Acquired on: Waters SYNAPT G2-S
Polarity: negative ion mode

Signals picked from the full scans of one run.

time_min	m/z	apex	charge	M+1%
4.35	294.136	1.7e2	-	-
4.35	227.129	1.6e2	-	-
4.35	433.208	1.6e2	-	-
4.35	401.180	1.4e2	-	-
4.35	129.055	9.0e1	-	-
4.36	243.080	6.2e2	-	-
4.36	311.068	3.0e2	-	-
4.36	277.165	2.6e2	-	-
4.36	337.039	1.9e2	-	-
4.36	257.138	9.7e1	-	-
4.36	163.038	8.5e1	-	-
4.38	345.118	1.4e3	-	-
4.38	199.097	6.4e2	-	-
4.38	221.079	4.8e2	-	-
4.38	284.148	4.4e2	-	-
4.38	277.129	3.1e2	-	-
4.38	501.035	2.1e2	-	-
4.38	304.912	2.0e2	-	-
4.38	309.062	1.3e2	-	-
4.38	306.955	1.1e2	-	-
4.40	292.116	7.3e2	-	-
4.40	155.107	5.9e2	-	-
4.40	385.150	5.6e2	-	-
4.40	180.912	5.4e2	-	-
4.40	485.163	2.9e2	-	-
4.40	402.995	2.7e2	-	-
4.40	193.035	2.2e2	-	-
4.40	376.143	1.6e2	-	-
4.40	612.101	1.1e2	-	-
4.43	321.155	7.6e2	-	-
4.43	179.072	2.2e2	-	-
4.43	175.960	1.3e2	-	-
4.43	409.206	1.2e2	-	-
4.44	435.223	1.1e3	-	-
4.44	223.061	6.0e2	-	-
4.44	306.136	5.8e2	-	-
4.44	280.072	4.3e2	-	-
4.44	314.061	3.8e2	-	-
4.44	380.033	3.2e2	-	-
4.44	540.118	2.4e2	-	-
4.44	265.144	2.0e2	-	-
4.44	194.085	1.7e2	-	-
4.44	581.193	1.0e2	-	-
4.44	316.886	8.7e1	-	-
4.46	254.102	7.2e2	-	-
4.46	529.134	5.6e2	-	-
4.46	373.185	3.4e2	-	-
4.46	186.929	3.2e2	-	-
4.46	449.108	3.1e2	-	-
4.46	245.140	2.5e2	-	-
4.46	235.925	1.8e2	-	-
4.46	306.921	1.8e2	-	-
4.46	273.009	1.7e2	-	-
4.46	123.045	1.6e2	-	-
4.46	304.916	1.6e2	-	-
4.46	381.157	1.2e2	-	-
4.48	236.082	8.5e2	-	-
4.48	522.200	6.5e2	-	-
4.48	230.139	5.9e2	-	-
4.48	241.143	4.8e2	-	-
4.48	314.058	4.4e2	-	-
4.48	271.115	3.6e2	-	-
4.48	283.118	3.4e2	-	-
4.48	216.909	2.8e2	-	-
4.48	637.141	1.6e2	-	-
4.48	395.174	1.4e2	-	-
4.48	633.294	1.3e2	-	-
4.50	130.965	7.3e2	-	-
4.50	194.046	4.9e2	-	-
4.50	332.117	3.8e2	-	-
4.50	146.960	3.3e2	-	-
4.50	373.150	2.7e2	-	-
4.50	271.058	2.3e2	-	-
4.50	299.185	2.2e2	-	-
4.51	269.139	1.3e3	-	-
4.51	273.171	7.2e2	-	-
4.51	237.123	3.7e2	-	-
4.51	150.055	2.8e2	-	-
4.51	301.147	2.6e2	-	-
4.51	345.156	2.0e2	-	-
4.51	111.008	1.7e2	-	-
4.51	130.087	1.4e2	-	-
4.51	254.916	1.4e2	-	-
4.51	212.985	1.3e2	-	-
4.51	101.941	1.2e2	-	-
4.51	121.028	1.1e2	-	-
4.53	321.011	1.5e3	1	16
4.53	155.107	7.3e2	-	-
4.53	404.131	5.2e2	-	-
4.53	425.142	3.2e2	-	-
4.53	363.075	1.8e2	-	-
4.53	135.045	1.6e2	-	-
4.55	398.113	1.7e3	1	26
4.55	243.123	7.0e2	-	-
4.55	352.112	5.6e2	-	-
4.55	374.168	4.8e2	-	-
4.55	413.076	4.7e2	-	-
4.55	575.271	4.0e2	-	-
4.55	469.113	2.5e2	-	-
4.55	242.995	2.4e2	-	-
